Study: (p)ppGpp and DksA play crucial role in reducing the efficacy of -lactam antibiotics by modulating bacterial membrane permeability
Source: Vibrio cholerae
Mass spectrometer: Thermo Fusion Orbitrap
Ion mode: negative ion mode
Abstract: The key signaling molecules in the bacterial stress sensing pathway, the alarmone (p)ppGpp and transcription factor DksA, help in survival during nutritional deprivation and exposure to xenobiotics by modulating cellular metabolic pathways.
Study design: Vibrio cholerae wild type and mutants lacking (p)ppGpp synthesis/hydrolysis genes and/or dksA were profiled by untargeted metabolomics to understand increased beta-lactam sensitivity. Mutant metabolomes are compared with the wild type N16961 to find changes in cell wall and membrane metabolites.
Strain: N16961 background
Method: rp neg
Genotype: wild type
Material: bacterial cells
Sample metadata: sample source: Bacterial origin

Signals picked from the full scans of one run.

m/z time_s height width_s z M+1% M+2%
133.4233 58 6.3e3 9 - - -
144.9598 58 6.2e3 9 - - -
229.9372 58 5.5e3 154 - - -
331.9475 60 3.2e4 7 - - -
116.0351 60 3.1e4 62 - - -
216.9668 60 2.0e4 11 - - -
281.9138 60 1.3e4 9 - - -
479.0323 60 1.3e4 11 - - -
232.9319 60 1.2e4 55 - - -
215.9368 60 1.1e4 11 - - -
353.9294 60 1.0e4 7 - - -
136.8630 60 8.1e3 12 - - -
828.2715 60 7.0e3 7 - - -
173.0091 60 4.5e3 7 - - -
391.0163 62 3.1e4 11 - - -
305.8559 62 2.7e4 12 - - -
307.8529 62 2.7e4 11 - - -
343.9476 62 2.6e4 12 - - -
99.0086 62 1.7e4 87 - - -
491.0325 62 1.6e4 9 - - -
172.0727 62 1.2e4 14 - - -
242.9913 62 1.2e4 14 - - -
309.8501 62 1.1e4 7 - - -
280.8826 62 9.6e3 16 - - -
248.9219 62 9.3e3 30 - - -
421.9458 62 8.9e3 18 - - -
355.9478 62 8.0e3 9 - - -
74.0246 62 6.7e3 11 - - -
236.9074 62 5.5e3 12 - - -
222.9973 63 2.5e4 16 - - -
480.0775 63 1.1e4 11 - - -
204.9699 63 1.0e4 14 - - -
482.1872 63 1.0e4 7 - - -
145.0356 63 6.9e3 11 - - -
306.9997 63 5.5e3 7 - - -
275.9062 63 3.6e3 14 - - -
145.0306 63 3.2e3 11 - - -
202.9729 65 3.2e4 14 - - -
267.0965 65 1.8e4 7 - - -
264.9733 65 1.5e4 12 - - -
502.0733 65 1.2e4 7 - - -
217.9520 65 1.2e4 12 - - -
267.9290 65 1.0e4 16 - - -
312.9266 65 9.9e3 12 - - -
200.9496 65 8.9e3 12 - - -
262.0021 65 8.8e3 7 - - -
175.0247 65 7.9e3 16 - - -
224.9549 65 7.9e3 14 - - -
344.9556 65 7.0e3 7 - - -
248.9350 65 6.9e3 11 - - -
345.0396 65 6.9e3 7 - - -
357.9242 65 6.8e3 14 - - -
356.9818 65 6.1e3 7 - - -
234.9837 67 3.4e4 16 - - -
482.1023 67 2.2e4 9 - - -
228.9667 67 2.0e4 14 - - -
285.9424 67 1.9e4 14 - - -
260.9943 67 1.6e4 9 - - -
234.9103 67 1.6e4 12 - - -
233.0304 67 1.5e4 18 - - -
246.9396 67 1.3e4 12 - - -
334.9998 67 1.3e4 11 - - -
339.9193 67 1.3e4 14 - - -
510.0882 67 1.0e4 7 - - -
232.9884 67 9.6e3 12 - - -
260.9834 67 8.9e3 11 - - -
411.9349 67 7.7e3 9 - - -
212.9891 67 6.8e3 12 - - -
273.8734 67 6.7e3 11 - - -
287.9415 67 6.2e3 11 - - -
264.9637 67 6.0e3 11 - - -
328.9825 67 5.4e3 7 - - -
291.0359 67 4.9e3 32 - - -
401.0158 67 4.7e3 11 - - -
311.8521 67 4.6e3 16 - - -
227.9368 69 2.7e4 16 - - -
100.9335 69 1.9e4 71 - - -
544.9890 69 1.8e4 9 - - -
187.0724 69 1.7e4 11 - - -
165.0226 69 1.5e4 9 - - -
261.9420 69 1.5e4 16 - - -
279.9081 69 1.2e4 16 - - -
536.0415 69 1.1e4 11 - - -
214.0698 69 1.1e4 7 - - -
243.0624 69 8.4e3 9 - - -
251.9739 69 7.5e3 14 - - -
219.0511 69 5.9e3 7 - - -
296.9543 69 5.4e3 12 - - -
242.0784 69 4.9e3 9 - - -
345.9762 69 4.7e3 14 - - -
406.8644 69 3.8e3 11 - - -
286.9553 69 3.6e3 9 - - -
444.0330 70 3.2e4 16 - - -
715.1010 70 2.6e4 11 - - -
431.0336 70 2.4e4 19 - - -
476.0140 70 1.8e4 14 - - -
512.9606 70 1.7e4 18 - - -
371.0920 70 1.7e4 11 - - -
490.9785 70 1.5e4 18 - - -
439.0967 70 1.4e4 9 - - -
